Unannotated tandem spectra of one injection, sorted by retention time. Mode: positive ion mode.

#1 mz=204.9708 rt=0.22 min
204.9711 82
198.9147 82
195.9113 85
181.9815 76
174.9939 143
167.0029 76
156.9837 85
149.9460 79
141.9651 91
128.9463 91
114.9763 88
99.0215 73
98.0578 76
96.9996 117
93.0769 91
85.0351 999
84.9669 140
84.0852 99

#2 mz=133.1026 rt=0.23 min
133.1031 184
123.0182 159
122.0232 114
116.0755 999
107.0519 103
104.9142 114
99.0105 55
98.0661 81
97.0147 85
90.9463 55
88.9969 92
88.0858 125
85.0896 100
80.0599 81

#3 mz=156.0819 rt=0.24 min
156.0792 190
123.0206 130
116.0800 66
111.0828 51
110.0777 999
110.0124 51
109.9382 23
105.0107 92
98.0031 79
96.0744 55
95.0672 87
94.0545 62
93.0520 261
93.0231 58
83.0688 386
82.0602 96
82.0222 38

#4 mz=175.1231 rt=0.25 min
175.1236 999
158.0987 180
152.0562 47
131.1066 51
130.1032 568
123.0209 28
118.0926 32
118.0419 28
116.0764 665
115.0910 31
112.0938 43
106.9590 25
105.0105 49
98.0652 35
96.0527 36
95.0698 67
84.0891 90
75.0338 25

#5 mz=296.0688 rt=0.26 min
296.0691 999
251.0346 107
236.9967 360
184.0841 58
184.0156 116
181.9708 56
180.9107 84
175.1242 95
167.9869 58
156.0445 49
122.0926 58
120.0092 104
118.0849 73
105.1163 94
104.1131 931
86.1031 733
85.0930 48
84.9280 89

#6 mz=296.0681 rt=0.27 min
296.0693 762
273.7025 73
236.9930 446
222.9903 76
196.8827 73
193.0336 76
191.0431 106
180.9184 80
169.9930 198
169.0956 73
119.0942 57
118.0807 71
104.1133 999
95.0662 53
87.1062 119
86.1028 806
84.0865 64
84.0540 80

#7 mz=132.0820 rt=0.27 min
132.0820 999
116.0780 19
115.0561 48
114.0716 106
102.0977 64
91.0627 20
90.0617 935
87.0879 62
87.0622 145
86.0786 27
86.0654 32

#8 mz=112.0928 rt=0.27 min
112.0927 135
95.0671 999
83.0677 117
82.0604 43

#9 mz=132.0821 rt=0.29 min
132.0824 999
116.0763 35
115.0542 30
114.0699 48
102.0992 31
91.0644 28
90.0618 913
87.0861 67
87.0625 138

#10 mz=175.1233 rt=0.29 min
175.1232 999
159.0770 47
158.0959 181
157.1148 51
131.1031 28
130.1030 484
118.0907 39
117.0787 70
116.0773 349
115.0923 51
114.0752 52
112.0912 119
99.0487 29
98.0669 50
97.0815 65
88.0832 76
86.9995 25
83.0669 25

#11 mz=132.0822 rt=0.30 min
132.0820 929
114.0728 46
102.0967 32
91.0656 20
90.0617 999
87.0859 75
87.0622 113
86.1031 41
86.0688 30
85.0549 25

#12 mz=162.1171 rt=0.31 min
162.1174 999
124.0962 10
124.0159 16
120.9646 21
116.0741 15
104.1010 17
103.1042 13
103.0457 425
103.0246 25
102.0974 387
101.0673 13
99.0712 16
86.0404 45
85.0354 422
84.0892 11
84.0515 146
83.0563 17
77.0486 16

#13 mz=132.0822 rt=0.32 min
132.0826 943
116.0777 45
115.0529 33
114.0735 69
102.0979 32
91.0624 28
90.0617 999
88.0316 24
87.0858 85
87.0630 161
86.1031 276
86.0779 29
85.0550 51

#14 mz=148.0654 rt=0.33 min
133.0357 24
130.0906 26
130.0556 139
102.0609 73
85.0537 24
85.0359 26
84.0882 277
84.0518 999

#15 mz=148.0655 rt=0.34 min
133.0358 23
130.0539 128
102.0611 89
87.0331 20
85.0927 27
85.0539 37
85.0360 59
84.0878 290
84.0518 999

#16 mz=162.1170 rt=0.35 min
162.1173 999
144.0833 22
142.9945 22
140.9279 33
130.0573 30
128.0794 19
121.0557 26
104.0495 50
103.0449 343
102.0995 169
102.0687 37
101.0689 22
87.0407 29
85.0346 124
84.0516 306

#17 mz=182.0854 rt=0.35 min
165.0574 43
150.9812 34
147.0484 64
137.0848 58
137.0640 38
136.0809 467
125.0049 47
123.0490 464
120.0567 43
119.0539 255
118.0700 69
109.0694 33
107.0524 49
105.0503 120
95.0552 261
92.0681 58
91.0605 999
86.1050 46

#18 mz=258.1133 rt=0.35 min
258.1111 83
217.0037 35
184.0777 333
174.9909 34
166.0662 29
143.0127 61
137.0507 52
132.1093 82
130.0550 31
125.0056 999
123.0656 58
116.9977 49
104.1134 429
98.9909 271
90.0611 40
88.0464 65
86.1037 838
84.0515 202

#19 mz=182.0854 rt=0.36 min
165.0587 95
159.9792 25
147.0496 31
136.0814 645
136.0581 59
125.0021 38
123.0511 403
121.0721 36
120.0614 56
119.0546 491
118.0693 53
107.0555 53
105.0508 67
103.0624 39
98.9896 57
95.0557 356
91.0607 999
77.0448 39

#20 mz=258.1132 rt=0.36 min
258.1115 121
184.0775 205
174.9898 42
143.0125 41
137.0510 93
132.1091 155
130.0551 60
125.0063 586
116.0738 39
104.1120 370
98.9899 238
88.0497 47
87.1040 52
86.1038 999
84.0865 29
84.0522 93
83.0695 33
78.0591 33

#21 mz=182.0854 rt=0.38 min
182.0841 83
165.0608 93
147.0470 67
137.0853 60
136.0815 819
135.0762 56
124.0522 33
123.0492 672
119.0549 532
118.9249 44
118.0691 37
107.0562 74
105.0532 71
103.0607 93
96.0555 40
95.0555 347
92.0622 122
91.0612 999

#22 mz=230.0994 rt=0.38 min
230.1022 104
191.1139 59
186.1144 216
174.9873 83
146.9691 58
129.0345 88
127.0380 999
118.9859 81
118.0901 153
110.0116 67
104.9652 61
100.0812 92
98.0134 115
94.0615 88
88.9719 65
86.1059 131
86.0129 72
84.0720 59

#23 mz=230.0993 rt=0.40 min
186.1096 254
176.0302 81
174.9920 173
159.9759 66
148.9681 64
142.0914 127
128.0280 98
127.0382 999
124.0259 63
121.9990 98
114.0999 58
114.0703 95
100.0296 149
94.0615 193
86.1042 87
84.9657 93
84.0509 78
80.0600 63

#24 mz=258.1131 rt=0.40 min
199.9894 52
186.0137 31
185.0795 31
184.0775 161
176.0244 56
154.9506 29
139.0552 34
137.0508 70
132.1062 204
130.0575 121
125.0052 385
123.0572 75
116.9999 29
104.1129 275
98.9904 139
86.1036 999
84.0522 229
76.0321 43

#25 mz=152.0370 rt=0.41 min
147.0020 63
146.9819 63
137.0501 81
136.0194 184
128.0596 61
118.0432 73
113.9709 52
110.9865 52
110.0910 50
110.0408 999
110.0173 77
103.0653 50
101.0278 50
100.0320 63
97.0143 88
96.0064 70
82.0480 86
79.0033 59

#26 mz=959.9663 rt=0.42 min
959.9698 999
957.9813 378
825.9651 187
657.1450 272
524.0574 183
452.9328 187
320.9714 196
296.0667 361
246.9225 217
245.9359 174
201.9348 217
175.1215 170
172.0007 183
164.9351 183
158.1061 196
112.9025 213
104.1139 183
86.1048 247

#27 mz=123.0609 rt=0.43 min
123.0612 999
106.0360 20
105.0481 17
96.0511 154
81.0584 27
80.0569 775
78.0418 76

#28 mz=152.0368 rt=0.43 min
138.0078 124
137.0473 88
136.0200 483
135.0287 118
128.9950 176
128.0528 144
127.0656 82
115.0227 85
110.9845 202
110.0413 999
105.0557 219
105.0046 88
101.0241 98
98.9961 95
86.0652 101
82.0479 421
81.0161 118
78.0243 101

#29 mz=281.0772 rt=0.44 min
206.9930 227
188.9270 244
186.9383 195
170.9201 213
170.0502 174
154.9448 184
154.0317 191
153.0458 786
152.0378 999
136.0832 248
130.0550 216
123.0542 174
110.0397 347
104.0630 191
86.1031 344
86.0683 202
84.0867 298
84.0511 634

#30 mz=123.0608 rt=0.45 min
123.0610 998
106.0349 43
105.0498 59
96.0510 229
95.0555 30
81.0611 39
80.0568 999
78.0413 113

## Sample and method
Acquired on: impact
This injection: run type: pooled QC; method: aqueous extract, LC-MS positive
Study: Leishmania major ear infection Apr 2017
